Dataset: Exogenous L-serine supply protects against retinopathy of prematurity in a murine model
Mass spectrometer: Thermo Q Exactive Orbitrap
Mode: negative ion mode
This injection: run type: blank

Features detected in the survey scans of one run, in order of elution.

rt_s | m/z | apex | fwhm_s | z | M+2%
5 | 130.086 | 4.3e5 | 7 | - | -
5 | 116.070 | 3.4e5 | 7 | - | -
5 | 114.055 | 3.0e5 | 7 | - | -
5 | 137.103 | 1.5e5 | 7 | - | -
5 | 122.084 | 6.0e4 | 9 | - | -
6 | 339.199 | 9.0e5 | 169 | - | -
8 | 146.023 | 1.1e6 | 6 | - | -
8 | 80.964 | 6.5e5 | 8 | - | -
8 | 134.046 | 3.3e5 | 8 | - | -
8 | 96.008 | 2.9e5 | 6 | - | -
8 | 253.216 | 7.3e4 | 187 | - | -
8 | 330.999 | 5.6e4 | 7 | - | -
9 | 93.033 | 6.3e5 | 14 | - | -
9 | 95.979 | 1.4e5 | 320 | - | -
9 | 116.927 | 9.9e4 | 261 | - | -
9 | 219.174 | 7.6e4 | 14 | - | -
9 | 194.939 | 7.5e4 | 30 | - | -
9 | 94.996 | 4.6e4 | 21 | - | -
10 | 172.957 | 9.4e5 | 43 | - | -
10 | 154.946 | 4.7e5 | 45 | - | -
10 | 196.993 | 1.5e5 | 52 | - | -
10 | 340.202 | 1.4e5 | 168 | - | -
10 | 232.924 | 1.2e5 | 48 | - | -
10 | 96.976 | 9.6e4 | 54 | - | -
10 | 91.021 | 8.9e4 | 16 | - | -
10 | 310.901 | 4.9e4 | 18 | - | -
10 | 174.953 | 4.5e4 | 39 | - | -
12 | 194.905 | 7.5e4 | 36 | - | -
12 | 292.890 | 6.0e4 | 43 | - | -
12 | 94.962 | 4.7e4 | 25 | - | -
16 | 325.183 | 1.2e6 | 54 | 1 | 1
16 | 297.152 | 5.0e5 | 316 | 1 | -
16 | 312.171 | 2.0e5 | 169 | - | -
18 | 106.059 | 7.4e4 | 8 | - | -
20 | 82.029 | 3.0e5 | 11 | - | -
24 | 82.029 | 2.6e5 | 7 | - | -
30 | 94.040 | 4.8e4 | 27 | - | -
31 | 106.059 | 1.5e5 | 5 | - | -
31 | 210.077 | 1.4e5 | 17 | - | -
32 | 69.008 | 7.6e4 | 47 | - | -
34 | 149.993 | 2.3e5 | 640 | - | -
35 | 281.248 | 1.2e5 | 203 | - | -
42 | 82.029 | 2.0e5 | 8 | - | -
42 | 106.019 | 1.1e5 | 12 | - | -
48 | 106.020 | 1.8e5 | 20 | - | -
55 | 106.059 | 1.7e5 | 8 | - | -
55 | 107.055 | 5.6e4 | 29 | - | -
56 | 81.045 | 4.1e5 | 185 | - | -
56 | 96.055 | 1.8e5 | 187 | - | -
56 | 107.015 | 6.6e4 | 31 | - | -
56 | 189.088 | 5.0e4 | 118 | - | -
56 | 84.027 | 4.5e4 | 159 | - | -
57 | 109.039 | 1.9e6 | 188 | 1 | -
57 | 91.029 | 1.4e6 | 187 | - | -
57 | 82.040 | 6.8e5 | 183 | - | -
57 | 150.066 | 3.9e5 | 188 | - | -
57 | 124.050 | 3.2e5 | 183 | 1 | -
57 | 138.066 | 1.9e5 | 188 | 1 | -
57 | 97.039 | 9.2e4 | 128 | - | -
57 | 205.072 | 6.1e4 | 119 | - | -
57 | 94.040 | 5.4e4 | 46 | - | -
57 | 104.024 | 5.1e4 | 50 | - | -
57 | 134.054 | 4.5e4 | 110 | - | -
57 | 131.043 | 4.5e4 | 114 | - | -
59 | 107.024 | 2.2e5 | 183 | 1 | 9
59 | 94.029 | 5.0e4 | 77 | - | -
60 | 84.019 | 6.4e4 | 116 | - | -
64 | 108.038 | 2.0e5 | 301 | - | -
64 | 106.059 | 1.9e5 | 38 | - | -
64 | 107.055 | 6.4e4 | 29 | - | -
68 | 132.055 | 1.6e6 | 188 | 1 | 4
68 | 121.051 | 9.2e5 | 186 | 1 | -
68 | 133.051 | 8.9e5 | 184 | - | -
68 | 130.040 | 8.9e5 | 72 | - | -
68 | 120.055 | 8.6e5 | 187 | - | -
68 | 163.061 | 7.4e5 | 185 | - | -
68 | 157.051 | 6.3e5 | 174 | - | -
68 | 118.040 | 6.1e5 | 187 | - | -
68 | 171.066 | 6.0e5 | 166 | 1 | -
68 | 105.045 | 5.9e5 | 186 | - | -
68 | 186.077 | 4.6e5 | 130 | - | -
68 | 147.066 | 3.9e5 | 187 | 1 | -
68 | 175.061 | 3.2e5 | 186 | 1 | -
68 | 144.055 | 2.8e5 | 93 | 1 | -
68 | 162.066 | 2.8e5 | 187 | 1 | -
68 | 198.077 | 2.4e5 | 155 | - | -
68 | 146.071 | 2.4e5 | 155 | 1 | 12
68 | 213.088 | 2.1e5 | 187 | - | -
68 | 173.082 | 2.1e5 | 155 | - | -
68 | 121.039 | 2.0e5 | 152 | - | -
68 | 202.072 | 2.0e5 | 111 | 1 | -
68 | 106.060 | 1.9e5 | 13 | - | -
68 | 160.050 | 1.8e5 | 86 | 1 | -
68 | 187.061 | 1.7e5 | 130 | 1 | -
68 | 225.088 | 1.6e5 | 130 | 1 | -
68 | 214.072 | 1.5e5 | 68 | - | -
68 | 184.061 | 1.4e5 | 130 | - | -
68 | 183.066 | 1.4e5 | 164 | - | -
68 | 108.055 | 1.4e5 | 163 | - | -
68 | 119.060 | 1.4e5 | 148 | - | -
68 | 161.082 | 1.4e5 | 151 | - | -
68 | 156.055 | 1.4e5 | 147 | - | -
68 | 133.039 | 1.3e5 | 86 | - | -
68 | 200.093 | 1.3e5 | 131 | 1 | -
68 | 135.055 | 1.2e5 | 131 | - | -
68 | 204.088 | 1.2e5 | 162 | - | -
68 | 201.077 | 1.2e5 | 89 | - | -
68 | 212.093 | 1.2e5 | 130 | - | -
68 | 228.088 | 1.1e5 | 128 | - | -
68 | 196.062 | 1.1e5 | 123 | - | -
68 | 162.077 | 1.1e5 | 154 | - | -
68 | 158.071 | 1.0e5 | 100 | - | -
68 | 203.093 | 9.6e4 | 154 | - | -
68 | 199.072 | 9.6e4 | 45 | - | -
68 | 237.088 | 9.5e4 | 113 | - | -
68 | 155.035 | 9.5e4 | 53 | - | -
68 | 148.061 | 9.5e4 | 172 | - | -
68 | 243.099 | 9.1e4 | 119 | 1 | -
68 | 169.051 | 9.1e4 | 74 | - | -
68 | 230.104 | 8.6e4 | 102 | - | -
68 | 115.029 | 7.9e4 | 69 | - | -
68 | 188.093 | 7.7e4 | 111 | - | -
68 | 239.104 | 6.9e4 | 130 | - | -
68 | 176.082 | 6.8e4 | 103 | - | -
68 | 191.056 | 6.7e4 | 89 | - | -
68 | 223.073 | 6.6e4 | 29 | - | -
68 | 241.083 | 6.6e4 | 60 | - | -
68 | 199.061 | 6.5e4 | 16 | - | -
68 | 242.104 | 6.4e4 | 28 | - | -
68 | 117.044 | 5.7e4 | 34 | - | -
68 | 158.035 | 5.6e4 | 92 | - | -
68 | 224.093 | 5.6e4 | 76 | - | -
68 | 139.050 | 5.4e4 | 94 | - | -
68 | 240.088 | 5.3e4 | 27 | - | -
68 | 92.032 | 5.1e4 | 118 | - | -
68 | 217.083 | 4.8e4 | 82 | - | -
68 | 185.046 | 4.7e4 | 21 | - | -
68 | 197.057 | 4.7e4 | 94 | - | -
68 | 172.050 | 4.6e4 | 22 | - | -
68 | 213.077 | 4.6e4 | 45 | - | -
69 | 122.035 | 5.6e5 | 183 | - | -
69 | 159.066 | 4.3e5 | 167 | - | -
69 | 95.024 | 2.5e5 | 183 | - | -
69 | 82.029 | 2.3e5 | 44 | - | -
69 | 165.077 | 1.2e5 | 187 | - | -
69 | 117.019 | 1.0e5 | 69 | - | -
69 | 252.099 | 7.5e4 | 73 | - | -
69 | 187.072 | 7.1e4 | 70 | - | -
69 | 166.061 | 6.8e4 | 86 | - | -
69 | 108.032 | 6.1e4 | 112 | - | -
69 | 146.046 | 5.4e4 | 53 | - | -
70 | 136.050 | 5.6e5 | 186 | - | -
70 | 106.020 | 1.9e5 | 12 | - | -
70 | 229.083 | 8.0e4 | 136 | - | -
77 | 106.040 | 1.8e7 | 184 | 1 | -
77 | 107.035 | 6.2e6 | 303 | - | -
77 | 83.024 | 2.0e6 | 188 | - | -
77 | 131.035 | 1.4e6 | 169 | 1 | -
77 | 145.051 | 1.3e6 | 187 | 1 | 4
77 | 92.024 | 8.2e5 | 183 | - | -
77 | 148.050 | 6.8e5 | 183 | - | -
77 | 90.009 | 5.3e5 | 73 | - | -
77 | 110.035 | 5.3e5 | 168 | - | -
77 | 134.035 | 5.1e5 | 186 | - | -
77 | 172.061 | 2.9e5 | 135 | - | -
77 | 189.077 | 2.8e5 | 170 | - | -
77 | 68.013 | 2.6e5 | 78 | - | -
77 | 149.045 | 2.6e5 | 186 | 1 | 18
77 | 190.072 | 2.6e5 | 127 | - | -
77 | 116.024 | 2.4e5 | 68 | - | -
77 | 108.019 | 2.3e5 | 152 | - | -
77 | 161.045 | 1.8e5 | 163 | - | -
77 | 158.046 | 1.7e5 | 155 | - | -
77 | 216.088 | 1.7e5 | 130 | - | -
77 | 111.055 | 1.6e5 | 187 | - | -
77 | 185.082 | 1.5e5 | 121 | - | -
77 | 89.013 | 1.4e5 | 101 | - | -
77 | 134.071 | 1.3e5 | 155 | - | -
77 | 173.045 | 1.3e5 | 188 | - | -
77 | 135.066 | 1.2e5 | 114 | - | -
77 | 146.035 | 1.2e5 | 166 | - | -
77 | 174.066 | 1.2e5 | 72 | 1 | -
77 | 160.061 | 1.2e5 | 128 | - | -
77 | 188.056 | 1.2e5 | 144 | - | -
77 | 143.035 | 1.1e5 | 62 | - | -
77 | 191.092 | 1.1e5 | 188 | - | -
77 | 164.082 | 9.9e4 | 180 | - | -
77 | 93.008 | 9.6e4 | 132 | - | -
77 | 135.030 | 9.6e4 | 131 | - | -
77 | 147.030 | 9.5e4 | 18 | - | -
77 | 182.046 | 9.0e4 | 17 | - | -
77 | 151.061 | 8.5e4 | 140 | - | -
77 | 164.045 | 8.5e4 | 76 | - | -
77 | 152.045 | 8.3e4 | 168 | - | -
77 | 150.029 | 8.0e4 | 13 | - | -
77 | 137.045 | 7.9e4 | 73 | - | -
77 | 176.056 | 7.5e4 | 72 | - | -
77 | 159.030 | 7.5e4 | 35 | - | -
77 | 200.056 | 7.4e4 | 152 | - | -
77 | 98.035 | 7.2e4 | 69 | - | -
77 | 140.045 | 6.9e4 | 127 | - | -
77 | 255.099 | 6.8e4 | 103 | - | -
77 | 226.072 | 6.7e4 | 5 | - | -
77 | 179.056 | 6.7e4 | 84 | - | -
77 | 201.088 | 6.6e4 | 154 | - | -
77 | 218.104 | 6.5e4 | 102 | - | -
77 | 227.104 | 6.4e4 | 69 | - | -
77 | 67.029 | 6.3e4 | 33 | - | -
77 | 178.061 | 6.2e4 | 98 | - | -
77 | 193.072 | 6.1e4 | 135 | - | -
77 | 119.035 | 5.7e4 | 94 | - | -
77 | 215.093 | 5.7e4 | 17 | - | -
77 | 164.064 | 5.6e4 | 103 | - | -
77 | 170.046 | 5.6e4 | 74 | - | -
77 | 122.071 | 5.6e4 | 69 | - | -
77 | 123.019 | 5.3e4 | 70 | - | -
77 | 222.077 | 5.1e4 | 5 | - | -
77 | 178.072 | 5.1e4 | 28 | - | -
77 | 138.029 | 5.0e4 | 41 | - | -
77 | 232.083 | 5.0e4 | 99 | - | -
77 | 164.056 | 4.9e4 | 70 | - | -
77 | 144.043 | 4.7e4 | 20 | - | -
77 | 197.082 | 4.6e4 | 92 | - | -
77 | 206.067 | 4.6e4 | 15 | - | -
77 | 181.051 | 4.5e4 | 27 | - | -
77 | 251.104 | 4.5e4 | 106 | - | -
78 | 120.019 | 9.7e4 | 191 | - | -
84 | 106.059 | 2.2e5 | 12 | - | -
85 | 211.072 | 8.6e4 | 119 | - | -
86 | 126.969 | 8.1e4 | 499 | - | -
88 | 107.015 | 5.5e4 | 33 | - | -
88 | 107.055 | 5.0e4 | 20 | - | -
101 | 82.029 | 2.4e5 | 29 | - | -
101 | 106.020 | 1.8e5 | 5 | - | -
101 | 117.019 | 1.1e5 | 24 | - | -
109 | 106.060 | 1.6e5 | 5 | - | -
109 | 106.020 | 1.0e5 | 5 | - | -
117 | 117.019 | 8.3e4 | 13 | - | -
118 | 106.020 | 1.8e5 | 14 | - | -
118 | 107.015 | 5.9e4 | 14 | - | -
129 | 107.015 | 5.3e4 | 12 | - | -
135 | 82.029 | 2.4e5 | 42 | - | -
141 | 106.020 | 1.3e5 | 12 | - | -
142 | 107.015 | 5.5e4 | 20 | - | -
143 | 106.060 | 1.7e5 | 10 | - | -
143 | 107.055 | 5.1e4 | 9 | - | -
152 | 123.055 | 3.8e5 | 188 | - | -
152 | 177.077 | 2.6e5 | 53 | - | -
152 | 174.077 | 1.2e5 | 168 | - | -
152 | 117.019 | 9.7e4 | 64 | - | -
152 | 142.040 | 8.2e4 | 134 | - | -
152 | 79.029 | 5.9e4 | 120 | - | -
154 | 106.059 | 1.9e5 | 17 | - | -
154 | 135.030 | 7.4e4 | 57 | - | -
154 | 107.055 | 5.3e4 | 23 | - | -
161 | 107.015 | 5.0e4 | 9 | - | -
163 | 82.029 | 1.7e5 | 8 | - | -
166 | 107.015 | 5.0e4 | 13 | - | -
167 | 265.147 | 4.3e5 | 9 | 1 | 3
167 | 314.029 | 6.4e4 | 8 | - | -
169 | 195.968 | 6.2e4 | 180 | - | -
169 | 277.183 | 4.6e4 | 11 | - | -
171 | 305.175 | 1.3e5 | 11 | 1 | -
173 | 227.200 | 1.1e5 | 13 | 1 | -
174 | 82.029 | 1.8e5 | 24 | - | -
176 | 374.244 | 6.8e5 | 10 | 1 | -
176 | 239.059 | 1.1e5 | 9 | - | -
176 | 160.025 | 1.1e5 | 11 | - | -
176 | 385.178 | 5.4e4 | 10 | - | -
176 | 132.866 | 4.9e4 | 19 | - | -
176 | 269.211 | 4.6e4 | 11 | - | -
176 | 176.020 | 4.6e4 | 11 | - | -
176 | 213.185 | 4.5e4 | 11 | - | -
178 | 199.169 | 4.2e5 | 9 | 1 | -
178 | 106.059 | 1.6e5 | 7 | - | -
178 | 119.993 | 1.4e5 | 9 | - | -
178 | 223.027 | 1.1e5 | 8 | - | -
178 | 309.170 | 6.3e4 | 12 | - | -
178 | 236.095 | 5.1e4 | 8 | - | -
179 | 293.175 | 2.7e6 | 10 | 1 | 1
179 | 236.104 | 5.4e5 | 10 | 1 | -
179 | 221.153 | 4.2e5 | 9 | 1 | -
179 | 220.146 | 1.1e5 | 9 | - | -
179 | 269.967 | 4.9e4 | 14 | - | -
181 | 185.153 | 1.3e5 | 9 | - | -
182 | 165.978 | 1.8e6 | 10 | 1 | 7
182 | 245.935 | 1.6e6 | 10 | 1 | 11
182 | 182.008 | 1.0e5 | 11 | - | -
183 | 171.138 | 7.2e5 | 8 | 1 | -
186 | 236.077 | 2.1e5 | 8 | 1 | 10
186 | 188.110 | 1.5e5 | 8 | 1 | -
187 | 165.039 | 1.1e6 | 8 | 1 | 4
187 | 126.016 | 4.8e5 | 7 | 1 | -
187 | 149.008 | 1.8e5 | 8 | - | -
187 | 166.039 | 7.7e4 | 8 | - | -
189 | 106.060 | 1.5e5 | 7 | - | -
190 | 157.122 | 1.3e6 | 8 | 1 | -
191 | 239.982 | 2.4e5 | 9 | - | -
191 | 229.935 | 1.3e5 | 11 | - | -
191 | 160.025 | 7.4e4 | 12 | - | -
193 | 106.020 | 1.5e5 | 22 | - | -
193 | 107.015 | 5.2e4 | 24 | - | -
193 | 231.931 | 4.8e4 | 13 | - | -
197 | 82.029 | 1.9e5 | 16 | - | -
197 | 106.059 | 1.5e5 | 9 | - | -
197 | 150.000 | 8.2e4 | 8 | - | -
198 | 143.106 | 2.3e5 | 7 | 1 | -
198 | 231.922 | 9.4e4 | 9 | - | -
198 | 107.055 | 5.2e4 | 31 | - | -
198 | 201.112 | 4.5e4 | 5 | - | -
200 | 112.984 | 4.0e6 | 5 | 1 | -
200 | 114.935 | 6.3e5 | 205 | - | -
200 | 68.994 | 4.7e5 | 5 | - | -
200 | 116.933 | 2.6e5 | 206 | - | -
202 | 85.028 | 4.8e5 | 9 | 1 | -
202 | 242.175 | 1.2e5 | 5 | - | -
202 | 171.101 | 9.6e4 | 7 | - | -
203 | 213.963 | 2.7e5 | 11 | 1 | 9
203 | 245.935 | 6.1e4 | 5 | - | -
203 | 129.091 | 5.9e4 | 5 | - | -
203 | 207.011 | 5.6e4 | 8 | - | -
203 | 293.175 | 5.3e4 | 5 | - | -
204 | 194.867 | 5.6e4 | 25 | - | -
204 | 196.865 | 4.5e4 | 24 | - | -
207 | 172.957 | 9.4e5 | 75 | - | -
207 | 105.935 | 9.2e4 | 20 | - | -
207 | 133.990 | 5.1e4 | 57 | - | -
208 | 173.956 | 8.0e4 | 60 | 1 | -
212 | 196.993 | 1.3e5 | 124 | - | -
214 | 154.946 | 5.3e5 | 49 | - | -
214 | 232.923 | 1.3e5 | 34 | - | -
214 | 165.938 | 1.0e5 | 7 | - | -
214 | 135.030 | 5.4e4 | 13 | - | -
214 | 174.953 | 5.1e4 | 36 | - | -
215 | 166.977 | 1.4e5 | 12 | - | -
215 | 292.890 | 6.1e4 | 33 | - | -
216 | 165.978 | 1.4e7 | 12 | 1 | 8
216 | 134.006 | 3.5e5 | 15 | 1 | 3
216 | 119.993 | 1.9e5 | 12 | - | -
218 | 199.950 | 4.3e5 | 12 | - | -
218 | 201.946 | 6.0e4 | 9 | - | -
219 | 165.939 | 1.1e5 | 9 | - | -
219 | 124.006 | 5.2e4 | 12 | - | -
220 | 107.015 | 5.0e4 | 17 | - | -
222 | 106.020 | 1.4e5 | 14 | - | -
231 | 115.029 | 7.8e4 | 9 | - | -
231 | 172.050 | 4.7e4 | 9 | - | -
231 | 199.061 | 4.5e4 | 107 | - | -
236 | 107.055 | 6.3e4 | 36 | - | -
239 | 91.021 | 6.0e5 | 18 | - | -
242 | 74.990 | 5.0e4 | 18 | - | -
255 | 106.059 | 1.2e5 | 17 | 1 | -
257 | 107.024 | 1.9e5 | 124 | - | -
257 | 106.019 | 1.2e5 | 13 | - | -
257 | 117.019 | 9.5e4 | 84 | - | -
257 | 104.024 | 4.6e4 | 69 | - | -
258 | 106.020 | 1.5e5 | 37 | - | -
258 | 79.029 | 4.5e4 | 85 | - | -
261 | 106.060 | 1.8e5 | 13 | - | -
266 | 68.013 | 2.5e5 | 25 | - | -
266 | 111.019 | 1.6e5 | 5 | - | -
266 | 125.034 | 1.4e5 | 5 | - | -
266 | 119.024 | 1.1e5 | 59 | - | -
266 | 164.045 | 1.1e5 | 5 | - | -
266 | 96.008 | 1.0e5 | 5 | - | -
266 | 152.045 | 1.0e5 | 22 | - | -
266 | 123.019 | 1.0e5 | 5 | - | -
266 | 150.029 | 1.0e5 | 5 | - | -
266 | 179.056 | 9.7e4 | 5 | - | -
266 | 137.034 | 9.7e4 | 5 | - | -
266 | 99.019 | 9.0e4 | 19 | - | -
266 | 138.029 | 9.0e4 | 8 | - | -
266 | 72.992 | 8.6e4 | 10 | - | -
266 | 191.056 | 8.4e4 | 8 | - | -
266 | 135.030 | 8.4e4 | 57 | - | -
266 | 113.034 | 7.4e4 | 13 | - | -
266 | 140.045 | 6.5e4 | 8 | - | -
266 | 126.030 | 6.4e4 | 7 | - | -
266 | 178.061 | 6.4e4 | 17 | - | -
266 | 110.023 | 6.3e4 | 5 | - | -
266 | 154.941 | 5.9e4 | 40 | - | -
266 | 97.003 | 5.4e4 | 11 | - | -
266 | 114.018 | 5.4e4 | 7 | - | -
266 | 165.040 | 5.2e4 | 17 | - | -
266 | 153.029 | 5.2e4 | 5 | - | -
266 | 123.030 | 4.8e4 | 22 | - | -
266 | 176.045 | 4.8e4 | 7 | - | -
266 | 135.019 | 4.7e4 | 5 | - | -
266 | 180.040 | 4.7e4 | 12 | - | -
266 | 151.050 | 4.7e4 | 12 | - | -
266 | 177.040 | 4.6e4 | 16 | - | -
266 | 94.040 | 4.5e4 | 42 | - | -
278 | 106.059 | 1.4e5 | 17 | - | -
280 | 106.020 | 1.3e5 | 5 | - | -
282 | 82.029 | 1.6e5 | 9 | - | -
286 | 82.953 | 2.5e5 | 12 | - | -
287 | 106.020 | 1.4e5 | 12 | - | -
287 | 84.950 | 7.4e4 | 12 | - | -
287 | 107.015 | 5.5e4 | 78 | - | -
304 | 82.029 | 1.8e5 | 24 | - | -
